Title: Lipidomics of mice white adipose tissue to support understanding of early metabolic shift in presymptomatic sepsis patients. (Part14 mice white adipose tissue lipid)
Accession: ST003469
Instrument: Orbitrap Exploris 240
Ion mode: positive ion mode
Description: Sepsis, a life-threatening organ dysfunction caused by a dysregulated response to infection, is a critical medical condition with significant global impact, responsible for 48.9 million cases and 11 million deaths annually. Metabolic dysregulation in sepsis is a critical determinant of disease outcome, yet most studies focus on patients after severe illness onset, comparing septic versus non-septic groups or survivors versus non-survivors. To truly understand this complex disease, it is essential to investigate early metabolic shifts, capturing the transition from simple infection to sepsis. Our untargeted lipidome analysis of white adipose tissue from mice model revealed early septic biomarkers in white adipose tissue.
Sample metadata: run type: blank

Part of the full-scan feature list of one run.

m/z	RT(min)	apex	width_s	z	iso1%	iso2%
702.864	21.03	2.1e5	5	-	-	-
446.888	21.03	1.8e5	6	-	-	-
612.882	21.03	1.4e5	5	1	23	-
770.851	21.03	1.4e5	5	-	-	-
257.197	21.03	1.4e5	12	-	-	-
340.932	21.03	1.4e5	7	-	-	-
582.863	21.03	1.0e5	5	-	-	-
378.900	21.03	9.8e4	7	-	-	-
838.840	21.03	9.2e4	5	-	-	-
470.890	21.03	8.9e4	11	-	-	-
748.856	21.03	8.7e4	5	-	-	-
757.816	21.03	7.0e4	5	-	-	-
349.018	21.03	6.9e4	6	-	-	-
395.411	21.03	6.8e4	4	-	-	-
644.833	21.03	6.5e4	5	-	-	-
295.153	21.03	6.0e4	5	-	-	-
884.834	21.03	5.9e4	4	-	-	-
952.820	21.03	5.4e4	3	-	-	-
786.825	21.03	5.4e4	7	-	-	-
475.326	21.03	5.1e4	7	-	-	-
810.827	21.03	4.8e4	5	-	-	-
481.873	21.03	4.8e4	9	-	-	-
825.804	21.03	4.8e4	5	-	-	-
492.884	21.04	2.1e5	7	-	-	-
560.871	21.04	1.8e5	7	-	-	-
628.859	21.04	1.7e5	5	-	-	-
696.846	21.04	1.5e5	5	-	-	-
356.909	21.04	1.5e5	9	-	-	-
764.833	21.04	1.2e5	6	-	-	-
832.821	21.04	9.3e4	4	-	-	-
514.875	21.04	8.8e4	7	-	-	-
900.809	21.04	8.4e4	4	-	-	-
650.850	21.04	8.4e4	5	-	-	-
215.125	21.04	6.9e4	13	-	-	-
906.827	21.04	6.2e4	3	-	-	-
878.815	21.04	6.1e4	3	-	-	-
576.845	21.04	5.7e4	7	-	-	-
968.796	21.04	5.6e4	3	-	-	-
712.819	21.04	5.2e4	5	-	-	-
572.846	21.04	4.8e4	4	-	-	-
220.935	21.05	1.9e5	16	-	-	-
304.896	21.05	1.6e5	13	-	-	-
300.895	21.05	1.0e5	5	-	-	-
440.870	21.05	9.0e4	9	-	-	-
674.852	21.05	8.7e4	6	-	-	-
402.902	21.05	8.6e4	15	-	-	-
204.957	21.05	8.3e4	9	-	-	-
538.877	21.05	7.5e4	8	-	-	-
232.908	21.05	7.2e4	7	-	-	-
606.865	21.05	6.5e4	9	-	-	-
508.858	21.05	6.2e4	7	-	-	-
742.839	21.05	5.9e4	5	-	-	-
436.871	21.05	4.9e4	5	-	-	-
622.842	21.06	6.0e4	10	-	-	-
690.829	21.06	5.6e4	8	-	-	-
504.858	21.06	5.2e4	5	-	-	-
368.883	21.06	5.1e4	5	-	-	-
826.803	21.06	5.0e4	5	-	-	-
758.816	21.08	4.7e4	6	-	-	-
362.866	21.09	7.5e4	13	-	-	-
554.854	21.10	7.0e4	13	-	-	-
486.867	21.13	8.8e4	15	-	-	-
294.878	21.13	6.8e4	17	-	-	-
513.843	21.14	1.9e5	7	-	-	-
425.915	21.14	6.5e4	26	-	-	-
334.915	21.15	9.9e4	19	1	18	-
379.014	21.18	1.8e5	5	1	15	-
736.543	21.18	1.2e5	3	-	-	-
418.880	21.22	1.5e5	19	-	-	-
266.928	21.22	7.0e4	27	1	22	-
464.873	21.24	5.7e4	19	-	-	-
396.885	21.24	4.9e4	32	-	-	-
480.850	21.26	1.2e5	32	-	-	-
548.838	21.26	7.2e4	14	-	-	-
201.008	21.28	1.0e5	3	-	-	-
610.808	21.30	5.4e4	26	-	-	-
736.543	21.32	1.4e5	3	-	-	-
526.432	21.32	6.5e4	4	-	-	-
482.405	21.32	6.2e4	3	-	-	-
379.014	21.51	1.1e5	3	-	-	-
